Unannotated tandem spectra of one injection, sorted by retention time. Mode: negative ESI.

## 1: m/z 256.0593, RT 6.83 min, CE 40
peakList = [(59.0136,666),(69.9566,485),(119.1486,528),(134.8945,722),(136.8916,913),(138.0733,524),(166.0550,659),(219.8459,999),(237.8710,903),(256.0598,841)]

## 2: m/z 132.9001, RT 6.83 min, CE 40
peakList = [(97.9312,32),(132.9000,999)]

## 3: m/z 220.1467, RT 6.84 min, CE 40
peakList = [(55.0442,10),(88.8705,9),(148.0523,47),(197.9154,10),(205.1234,271),(220.1467,999)]

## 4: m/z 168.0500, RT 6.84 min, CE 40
peakList = [(68.9957,80),(69.9986,42),(81.9531,542),(81.9612,68),(82.9605,29),(125.0964,40),(132.8678,999),(135.8995,26),(153.0068,172),(168.0490,831)]

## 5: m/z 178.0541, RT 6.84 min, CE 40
peakList = [(78.9589,48),(79.9573,532),(80.9649,75),(90.9235,247),(108.9339,150),(134.9133,95),(141.8683,50),(159.8788,27),(159.8917,33),(178.0542,999)]

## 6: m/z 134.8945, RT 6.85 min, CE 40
peakList = [(75.0081,7),(99.9256,48),(134.8945,999)]

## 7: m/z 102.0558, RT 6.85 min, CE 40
peakList = [(73.0294,499),(102.0559,999)]

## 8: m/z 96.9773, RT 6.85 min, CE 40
peakList = [(60.9929,377),(78.9590,999),(78.9667,325),(96.9768,68)]

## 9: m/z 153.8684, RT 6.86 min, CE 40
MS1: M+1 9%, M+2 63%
peakList = [(118.8993,10),(127.0755,5),(153.8685,999)]

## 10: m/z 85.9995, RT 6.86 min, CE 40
peakList = [(85.9995,999),(86.0244,49),(86.0611,31)]

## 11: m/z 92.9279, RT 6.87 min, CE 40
peakList = [(65.0396,266),(73.0115,434),(74.9907,999),(76.9876,579),(92.9279,299)]

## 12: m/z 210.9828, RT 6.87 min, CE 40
peakList = [(74.8974,546),(99.9256,999),(124.0077,588),(138.1586,467),(142.9979,899),(167.1438,779)]

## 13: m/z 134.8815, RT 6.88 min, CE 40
peakList = [(75.0084,339),(99.9256,999)]

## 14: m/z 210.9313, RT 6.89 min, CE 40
peakList = [(73.8773,363),(74.9278,370),(99.9257,530),(124.0070,999),(142.9986,955),(167.1437,421)]

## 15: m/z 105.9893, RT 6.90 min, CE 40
peakList = [(59.9963,999),(78.9590,391),(105.9893,138)]

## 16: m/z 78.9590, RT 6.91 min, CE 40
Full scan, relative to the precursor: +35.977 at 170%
peakList = [(78.9188,66),(78.9590,999)]

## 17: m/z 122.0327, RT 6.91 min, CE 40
peakList = [(61.9882,677),(78.9591,999),(94.0296,493),(94.0379,433),(122.0325,710)]

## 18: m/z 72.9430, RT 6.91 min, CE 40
peakList = [(71.0141,518),(72.9431,999)]

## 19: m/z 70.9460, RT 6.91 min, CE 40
peakList = [(50.2229,247),(53.0029,949),(55.4679,301),(57.1716,277),(60.5669,275),(68.9980,353),(70.9459,999)]

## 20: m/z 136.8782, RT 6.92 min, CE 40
peakList = [(99.9257,999)]

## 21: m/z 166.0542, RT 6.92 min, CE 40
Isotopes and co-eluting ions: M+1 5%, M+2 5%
peakList = [(68.9957,999),(79.9573,215),(80.9567,25),(83.0139,32),(132.8678,240),(151.0055,45)]

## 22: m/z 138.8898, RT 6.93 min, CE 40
peakList = [(78.9590,21),(94.9897,10),(101.9237,34),(101.9301,7),(109.0249,32),(138.8893,999)]

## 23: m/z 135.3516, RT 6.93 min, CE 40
peakList = [(75.0087,846),(99.9257,999),(100.9259,377),(130.0791,189)]

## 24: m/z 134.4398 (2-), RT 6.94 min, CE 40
peakList = [(75.0087,606),(99.9257,999)]

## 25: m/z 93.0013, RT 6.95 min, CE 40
peakList = [(65.0394,216),(73.0115,399),(74.9907,999),(76.9876,561),(93.0014,364)]

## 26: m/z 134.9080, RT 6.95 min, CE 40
peakList = [(75.0087,401),(99.9256,999)]

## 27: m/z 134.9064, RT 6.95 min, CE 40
peakList = [(75.0088,449),(99.9257,999)]

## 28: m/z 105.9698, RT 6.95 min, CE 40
peakList = [(59.9963,999),(65.0143,24),(78.9590,381),(105.9699,20)]

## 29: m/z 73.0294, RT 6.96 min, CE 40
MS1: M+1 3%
peakList = [(65.0740,7),(73.0294,999)]

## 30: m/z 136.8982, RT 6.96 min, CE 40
peakList = [(99.9257,999)]

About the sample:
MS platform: Thermo Q Exactive HF-X Orbitrap
Method: data-dependent MS/MS, negative mode
Run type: pooled QC
This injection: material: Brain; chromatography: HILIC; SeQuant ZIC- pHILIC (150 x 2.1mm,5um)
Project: Balancing brain metabolic states during sickness and recovery sleep
